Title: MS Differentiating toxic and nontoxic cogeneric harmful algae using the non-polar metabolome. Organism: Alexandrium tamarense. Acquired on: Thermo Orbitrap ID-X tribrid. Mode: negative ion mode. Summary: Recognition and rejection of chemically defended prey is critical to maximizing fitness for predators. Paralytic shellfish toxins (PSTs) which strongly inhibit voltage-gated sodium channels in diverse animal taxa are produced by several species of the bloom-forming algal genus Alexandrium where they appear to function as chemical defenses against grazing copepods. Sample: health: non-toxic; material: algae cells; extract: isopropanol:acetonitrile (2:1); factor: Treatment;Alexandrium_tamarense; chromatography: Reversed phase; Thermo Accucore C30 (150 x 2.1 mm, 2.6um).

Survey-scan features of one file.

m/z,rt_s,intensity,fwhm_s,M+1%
807.574,234,1.0e7,4,52
870.610,234,7.5e5,4,54
1543.085,235,6.0e5,3,110
743.487,236,2.7e7,4,46
795.527,236,7.2e5,5,49
772.558,236,6.5e5,4,50
632.489,236,1.0e6,4,44
1560.027,237,1.2e6,3,121
815.532,238,7.3e7,4,51
1009.611,238,3.4e6,4,58
1632.071,238,2.2e6,3,106
616.461,238,2.1e6,4,42
851.508,238,6.4e5,3,50
915.457,238,6.0e5,3,54
642.477,239,1.7e6,5,37
883.519,239,9.9e5,6,52
796.558,240,2.8e6,5,46
967.508,240,7.2e5,6,75
1239.972,240,6.3e5,3,76
469.438,240,1.9e7,4,29
893.877,240,3.4e6,4,63
501.396,240,1.4e6,4,39
821.542,240,6.2e5,4,45
841.547,241,2.0e6,4,53
583.414,241,7.6e5,7,33
459.409,241,7.4e5,4,34
985.518,241,8.2e6,3,70
630.477,241,1.3e6,4,33
158.975,241,1.3e6,28,-
649.449,241,9.0e5,3,48
988.520,241,6.1e5,3,31
846.610,242,3.5e6,4,57
771.526,242,4.9e6,4,43
821.590,243,2.4e7,5,51
656.493,244,1.8e7,5,39
935.595,244,5.0e6,5,51
889.577,244,6.3e5,6,56
798.574,244,6.2e5,4,46
741.516,245,1.6e6,8,41
793.514,246,1.3e7,4,45
955.508,246,1.5e6,4,69
682.508,247,1.1e7,4,43
731.489,247,6.4e5,5,50
775.496,247,1.3e6,4,47
822.537,250,2.0e7,4,52
819.530,250,1.4e6,4,49
646.505,250,2.0e6,6,42
890.525,250,8.3e5,4,46
714.493,251,5.6e5,4,36
788.524,251,2.1e6,4,47
932.647,252,1.3e6,5,63
802.605,252,1.4e6,4,53
469.438,252,1.0e6,6,30
810.574,253,5.5e6,4,49
745.503,254,2.7e6,5,45
878.561,254,6.9e5,4,51
724.573,254,6.5e5,4,50
620.489,255,1.7e6,4,33
701.480,255,8.3e5,4,38
917.544,255,7.4e5,4,66
707.489,256,4.7e6,4,49
797.542,256,2.7e7,4,51
751.496,256,7.1e6,5,47
865.530,256,2.7e6,4,49
750.500,256,1.7e6,6,-
634.505,256,8.3e5,4,43
1369.981,256,7.3e5,3,107
821.467,256,5.6e5,6,62
787.514,257,8.2e5,5,-
854.564,257,3.2e6,5,50
688.492,258,8.1e5,5,37
997.647,259,9.1e5,5,62
670.508,260,2.5e7,4,42
714.508,260,1.7e6,4,41
738.496,260,7.6e5,4,42
871.482,262,1.4e6,5,63
801.512,262,9.3e6,5,53
1470.013,262,2.8e6,4,101
800.516,262,2.3e6,5,-
747.476,262,1.1e6,6,-
757.505,263,1.9e7,4,53
696.524,264,8.4e6,4,43
553.494,264,7.0e5,4,33
702.492,265,6.8e6,3,38
650.468,265,1.1e6,4,22
1027.566,265,1.1e6,4,66
634.505,265,8.1e7,4,42
588.499,265,8.0e6,4,42
748.482,265,4.4e6,4,42
651.464,265,4.0e6,4,40
660.501,265,6.0e5,4,41
1224.013,266,8.0e5,4,86
847.558,267,5.6e6,6,61
985.519,267,7.3e5,8,79
798.537,269,1.0e6,6,54
773.534,269,5.3e7,4,47
1363.042,269,7.8e6,3,88
873.459,269,6.3e6,3,51
747.518,269,2.7e6,6,43
841.522,269,1.2e6,5,45
